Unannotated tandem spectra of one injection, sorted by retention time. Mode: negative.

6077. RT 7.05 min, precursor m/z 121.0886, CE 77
{"mass": [121.0887, 121.0303, 121.0588, 121.1250],
 "rel_int": [1000, 13, 6, 5]}

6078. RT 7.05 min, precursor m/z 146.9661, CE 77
{"mass": [61.9885],
 "rel_int": [1000]}

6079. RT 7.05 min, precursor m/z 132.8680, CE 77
{"mass": [132.8681, 86.9183, 45.6868, 69.4061, 78.8452, 52.6678],
 "rel_int": [1000, 22, 21, 21, 20, 19]}

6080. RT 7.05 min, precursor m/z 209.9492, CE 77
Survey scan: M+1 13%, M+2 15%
{"mass": [61.9884, 209.9497],
 "rel_int": [1000, 167]}

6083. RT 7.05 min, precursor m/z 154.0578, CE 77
{"mass": [47.9995, 57.9387, 82.1103, 63.8997],
 "rel_int": [1000, 64, 60, 56]}

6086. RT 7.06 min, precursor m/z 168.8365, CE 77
{"mass": [168.8365, 154.9601, 78.0550, 76.0158],
 "rel_int": [1000, 21, 20, 20]}

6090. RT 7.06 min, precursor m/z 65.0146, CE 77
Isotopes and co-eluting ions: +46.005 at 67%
{"mass": [65.0147],
 "rel_int": [1000]}

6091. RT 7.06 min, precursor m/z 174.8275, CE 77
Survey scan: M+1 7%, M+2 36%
{"mass": [174.8288, 84.2449, 89.4978, 92.4236],
 "rel_int": [1000, 66, 62, 62]}

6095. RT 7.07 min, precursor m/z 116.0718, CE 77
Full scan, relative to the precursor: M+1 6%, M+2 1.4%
{"mass": [116.0719],
 "rel_int": [1000]}

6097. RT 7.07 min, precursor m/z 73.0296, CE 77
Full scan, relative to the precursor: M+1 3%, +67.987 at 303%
{"mass": [73.0296, 42.1268],
 "rel_int": [1000, 36]}

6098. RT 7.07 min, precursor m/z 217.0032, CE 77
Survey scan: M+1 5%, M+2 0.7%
{"mass": [59.0139, 174.9928, 217.0039],
 "rel_int": [1000, 309, 99]}

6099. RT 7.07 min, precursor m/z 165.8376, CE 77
{"mass": [165.8380, 87.7338, 102.8573, 105.3183, 91.7425, 42.0331],
 "rel_int": [1000, 369, 366, 354, 346, 329]}

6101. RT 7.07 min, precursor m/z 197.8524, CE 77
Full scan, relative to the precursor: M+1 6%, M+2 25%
{"mass": [61.9885, 116.0718, 62.9902, 45.5161, 64.4500, 80.8024],
 "rel_int": [1000, 49, 46, 43, 41, 40]}

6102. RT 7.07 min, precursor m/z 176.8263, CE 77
{"mass": [176.8267, 51.0482, 81.0276, 136.8267, 167.8625],
 "rel_int": [1000, 162, 138, 129, 126]}

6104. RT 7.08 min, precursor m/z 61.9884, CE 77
{"mass": [61.9885, 45.9935],
 "rel_int": [1000, 66]}

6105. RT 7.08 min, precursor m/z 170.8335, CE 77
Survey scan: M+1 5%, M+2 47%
{"mass": [170.8336, 127.0768, 52.9239],
 "rel_int": [1000, 79, 14]}

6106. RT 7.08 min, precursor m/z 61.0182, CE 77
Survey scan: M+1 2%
{"mass": [61.0182],
 "rel_int": [1000]}

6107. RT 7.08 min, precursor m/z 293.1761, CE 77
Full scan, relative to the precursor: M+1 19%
{"mass": [221.1548, 236.1057, 220.1472, 71.0146, 268.1302, 192.1154, 193.1601, 121.1051],
 "rel_int": [1000, 580, 570, 73, 65, 64, 60, 56]}

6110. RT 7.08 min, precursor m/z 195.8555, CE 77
{"mass": [61.9884, 114.0564, 45.9937, 70.1495, 60.5581, 110.1873, 65.2012, 77.5339, 46.3742],
 "rel_int": [1000, 96, 60, 51, 44, 44, 42, 42, 41]}

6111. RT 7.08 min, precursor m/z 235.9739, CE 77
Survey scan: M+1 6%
{"mass": [59.0140, 69.8319, 68.7486, 78.1580, 197.3477, 95.4232, 133.2949, 172.4609, 132.3854, 67.3774, 103.4722],
 "rel_int": [1000, 105, 93, 87, 83, 80, 78, 78, 77, 75, 74]}

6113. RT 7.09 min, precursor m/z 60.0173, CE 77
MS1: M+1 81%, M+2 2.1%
{"mass": [60.0173],
 "rel_int": [1000]}

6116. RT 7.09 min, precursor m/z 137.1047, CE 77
{"mass": [137.1048, 76.9701, 99.9262, 76.9075],
 "rel_int": [1000, 44, 36, 30]}

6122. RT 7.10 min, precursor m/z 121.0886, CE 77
{"mass": [121.0887, 121.0297, 121.0654, 121.1249],
 "rel_int": [1000, 18, 10, 5]}

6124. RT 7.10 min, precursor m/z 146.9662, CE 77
{"mass": [61.9885],
 "rel_int": [1000]}

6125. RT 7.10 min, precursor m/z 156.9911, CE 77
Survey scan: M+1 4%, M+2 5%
{"mass": [59.0139, 53.2611, 113.1911, 105.2800, 134.2359, 113.8067, 62.7370, 124.5654, 48.5762, 112.2200, 54.9571, 87.3072],
 "rel_int": [1000, 53, 51, 49, 48, 48, 48, 48, 47, 44, 42, 41]}

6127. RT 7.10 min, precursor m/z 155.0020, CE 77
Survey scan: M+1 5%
{"mass": [63.1566, 53.9746, 125.7586, 117.2463, 70.3950, 71.6108, 49.4390, 49.6654, 43.1391, 92.7946, 47.5828],
 "rel_int": [1000, 962, 962, 960, 935, 909, 880, 861, 822, 805, 778]}

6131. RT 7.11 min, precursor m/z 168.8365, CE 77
{"mass": [168.8365, 73.0525, 156.9569, 65.0643, 155.8015],
 "rel_int": [1000, 16, 15, 15, 13]}

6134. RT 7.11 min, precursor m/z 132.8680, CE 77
{"mass": [132.8681, 77.1861, 46.6936, 53.1894, 62.0545],
 "rel_int": [1000, 30, 27, 26, 24]}

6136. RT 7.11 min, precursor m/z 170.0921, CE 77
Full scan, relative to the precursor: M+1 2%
{"mass": [153.0654, 170.0927, 72.0091, 69.6123, 82.4657, 103.5735, 60.5537, 63.2412, 62.1558, 97.6820],
 "rel_int": [1000, 699, 414, 238, 235, 221, 220, 219, 219, 217]}

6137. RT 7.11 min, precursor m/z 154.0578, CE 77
{"mass": [47.9996, 82.4550, 88.7756, 82.5548, 86.7856, 48.5130],
 "rel_int": [1000, 68, 66, 64, 63, 58]}

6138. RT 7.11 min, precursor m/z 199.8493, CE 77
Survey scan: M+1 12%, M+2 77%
{"mass": [61.9884, 169.9303, 158.6838, 82.1897],
 "rel_int": [1000, 53, 46, 42]}

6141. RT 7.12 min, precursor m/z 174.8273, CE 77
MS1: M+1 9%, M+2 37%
{"mass": [174.8286, 117.6147, 48.5102, 83.8244, 98.6756, 69.3156, 95.8556, 100.2078, 138.2735, 48.4582],
 "rel_int": [1000, 38, 37, 35, 34, 33, 33, 31, 31, 31]}

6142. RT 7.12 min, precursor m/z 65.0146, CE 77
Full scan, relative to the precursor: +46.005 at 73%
{"mass": [65.0146, 40.5586],
 "rel_int": [1000, 48]}

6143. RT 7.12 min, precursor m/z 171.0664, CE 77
{"mass": [127.0774, 171.0674],
 "rel_int": [1000, 430]}

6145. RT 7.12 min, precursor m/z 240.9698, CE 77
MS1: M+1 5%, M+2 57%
{"mass": [59.0139, 54.0017, 92.8693, 73.9248],
 "rel_int": [1000, 173, 169, 144]}

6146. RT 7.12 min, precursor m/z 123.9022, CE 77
{"mass": [123.9023, 47.8719, 92.3293, 55.9434, 66.2582],
 "rel_int": [1000, 84, 83, 80, 77]}

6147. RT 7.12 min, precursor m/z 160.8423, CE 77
{"mass": [160.8425, 48.6799, 127.9650, 42.3426, 66.1060, 146.1595],
 "rel_int": [1000, 347, 329, 319, 318, 303]}

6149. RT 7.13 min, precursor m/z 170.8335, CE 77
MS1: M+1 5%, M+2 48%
{"mass": [170.8336, 127.0768, 89.0242],
 "rel_int": [1000, 42, 9]}

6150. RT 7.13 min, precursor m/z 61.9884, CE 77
{"mass": [61.9885, 45.9935],
 "rel_int": [1000, 80]}

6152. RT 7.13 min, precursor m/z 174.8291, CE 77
{"mass": [174.8288, 100.8960, 148.0525, 51.3937, 139.3384, 132.4202, 45.2613, 98.4882, 40.7784, 96.7786],
 "rel_int": [1000, 37, 37, 37, 37, 36, 35, 33, 32, 32]}

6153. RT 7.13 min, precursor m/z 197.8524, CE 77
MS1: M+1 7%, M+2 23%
{"mass": [61.9885, 45.9935],
 "rel_int": [1000, 43]}

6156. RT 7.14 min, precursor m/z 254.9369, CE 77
{"mass": [119.0733, 218.9616, 211.9212, 111.0074],
 "rel_int": [1000, 418, 263, 257]}

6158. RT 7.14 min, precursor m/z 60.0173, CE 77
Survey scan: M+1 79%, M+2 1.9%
{"mass": [60.0174],
 "rel_int": [1000]}

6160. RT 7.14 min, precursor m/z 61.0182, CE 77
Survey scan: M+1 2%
{"mass": [61.0182],
 "rel_int": [1000]}

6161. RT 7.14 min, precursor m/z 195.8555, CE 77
{"mass": [61.9885, 114.0563],
 "rel_int": [1000, 178]}

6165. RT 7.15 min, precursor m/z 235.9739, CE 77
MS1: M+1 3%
{"mass": [59.0140, 176.9606, 95.2409, 87.2123, 80.7982],
 "rel_int": [1000, 83, 65, 59, 54]}

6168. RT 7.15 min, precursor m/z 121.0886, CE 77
{"mass": [121.0888, 59.9999, 50.9345, 44.0325, 108.9434],
 "rel_int": [1000, 9, 7, 7, 7]}

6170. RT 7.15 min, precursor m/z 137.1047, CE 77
{"mass": [137.1048, 40.0646, 109.0484],
 "rel_int": [1000, 25, 24]}

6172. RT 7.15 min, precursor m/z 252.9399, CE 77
{"mass": [119.0734, 216.9636, 252.9401, 209.1577, 129.0222, 164.1605, 126.8825],
 "rel_int": [1000, 764, 334, 277, 249, 245, 235]}

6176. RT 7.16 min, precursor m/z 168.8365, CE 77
{"mass": [168.8365, 119.0230, 95.1546, 101.4949],
 "rel_int": [1000, 14, 14, 12]}

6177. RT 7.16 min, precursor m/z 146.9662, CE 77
{"mass": [61.9885],
 "rel_int": [1000]}

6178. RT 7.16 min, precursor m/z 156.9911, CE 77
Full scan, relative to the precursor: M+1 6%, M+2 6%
{"mass": [59.0139],
 "rel_int": [1000]}

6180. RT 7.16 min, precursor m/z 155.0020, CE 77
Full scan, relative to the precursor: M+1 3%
{"mass": [57.3129, 74.5421, 56.4781, 94.8504, 53.4138],
 "rel_int": [1000, 948, 905, 889, 877]}

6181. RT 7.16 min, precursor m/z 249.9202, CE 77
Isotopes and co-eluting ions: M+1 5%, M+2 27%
{"mass": [114.0565, 213.9426, 249.9197, 74.9985],
 "rel_int": [1000, 498, 237, 231]}

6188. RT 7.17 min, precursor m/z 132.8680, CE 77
{"mass": [132.8680, 107.2718, 103.5498, 73.7567],
 "rel_int": [1000, 22, 21, 20]}

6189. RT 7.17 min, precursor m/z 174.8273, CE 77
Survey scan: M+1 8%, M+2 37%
{"mass": [174.8287, 59.0139, 73.4974, 71.5377, 41.3478, 151.0198, 54.2629],
 "rel_int": [1000, 44, 34, 34, 32, 30, 30]}

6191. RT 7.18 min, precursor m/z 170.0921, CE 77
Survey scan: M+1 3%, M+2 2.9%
{"mass": [153.0654, 170.0925, 72.0094, 77.8039, 45.3822],
 "rel_int": [1000, 616, 287, 246, 194]}

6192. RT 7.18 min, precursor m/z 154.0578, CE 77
{"mass": [47.9995, 53.7206, 58.7399, 82.6024, 68.7626, 43.8145],
 "rel_int": [1000, 61, 60, 55, 55, 52]}

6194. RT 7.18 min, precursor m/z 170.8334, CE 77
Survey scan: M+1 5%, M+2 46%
{"mass": [170.8335, 127.0768, 46.9810],
 "rel_int": [1000, 74, 8]}

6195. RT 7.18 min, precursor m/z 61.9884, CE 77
{"mass": [61.9885, 45.9935],
 "rel_int": [1000, 75]}

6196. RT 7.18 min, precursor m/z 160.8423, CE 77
{"mass": [160.8425, 159.1349, 42.9291, 150.9910],
 "rel_int": [1000, 248, 187, 186]}

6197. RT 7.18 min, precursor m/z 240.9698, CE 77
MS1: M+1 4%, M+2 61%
{"mass": [59.0139, 60.7569, 102.3634, 149.7166, 171.4057, 79.5949, 65.1727],
 "rel_int": [1000, 123, 114, 109, 105, 101, 96]}

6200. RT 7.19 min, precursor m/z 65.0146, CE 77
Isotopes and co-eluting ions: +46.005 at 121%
{"mass": [65.0146, 40.7241],
 "rel_int": [1000, 66]}

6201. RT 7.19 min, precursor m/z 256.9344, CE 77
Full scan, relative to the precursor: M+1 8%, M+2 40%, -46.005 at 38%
{"mass": [119.0733, 220.9577, 256.9344, 114.0570],
 "rel_int": [1000, 659, 456, 411]}

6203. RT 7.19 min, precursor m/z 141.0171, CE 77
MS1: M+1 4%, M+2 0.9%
{"mass": [59.0139],
 "rel_int": [1000]}

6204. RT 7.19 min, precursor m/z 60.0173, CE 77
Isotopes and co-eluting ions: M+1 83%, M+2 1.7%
{"mass": [60.0173],
 "rel_int": [1000]}

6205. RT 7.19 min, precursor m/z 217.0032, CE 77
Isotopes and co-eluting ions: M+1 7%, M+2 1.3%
{"mass": [59.0139, 174.9926, 217.0023, 119.0734],
 "rel_int": [1000, 290, 91, 52]}

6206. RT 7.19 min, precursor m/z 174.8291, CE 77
{"mass": [174.8286, 59.0141, 100.8609, 89.0322, 128.8382],
 "rel_int": [1000, 39, 30, 29, 27]}

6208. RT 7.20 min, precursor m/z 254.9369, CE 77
{"mass": [119.0727, 218.9607, 254.9369, 117.0574, 247.7713, 167.1515, 132.8470, 74.0026],
 "rel_int": [1000, 427, 302, 216, 132, 130, 128, 121]}

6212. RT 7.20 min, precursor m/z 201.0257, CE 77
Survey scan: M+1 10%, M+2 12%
{"mass": [59.0139, 201.0255, 119.0730, 157.0359],
 "rel_int": [1000, 85, 76, 66]}

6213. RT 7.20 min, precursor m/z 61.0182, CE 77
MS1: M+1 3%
{"mass": [61.0182],
 "rel_int": [1000]}

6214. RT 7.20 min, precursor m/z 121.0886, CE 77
{"mass": [121.0887, 61.6713, 110.6356, 58.4100],
 "rel_int": [1000, 12, 11, 11]}

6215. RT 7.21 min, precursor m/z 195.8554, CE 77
{"mass": [61.9885, 114.0560, 45.9936],
 "rel_int": [1000, 216, 47]}

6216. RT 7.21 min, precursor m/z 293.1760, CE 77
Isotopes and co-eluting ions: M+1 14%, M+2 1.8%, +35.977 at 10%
{"mass": [221.1550, 236.1058, 220.1473, 192.1159, 71.0140],
 "rel_int": [1000, 523, 514, 125, 49]}

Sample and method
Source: Escherichia coli
MS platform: Thermo Orbitrap Exploris 240
Material: bacterial cell pellet
Strain: clinical isolate
Time: 0 h
Dose: 4x MIC
Data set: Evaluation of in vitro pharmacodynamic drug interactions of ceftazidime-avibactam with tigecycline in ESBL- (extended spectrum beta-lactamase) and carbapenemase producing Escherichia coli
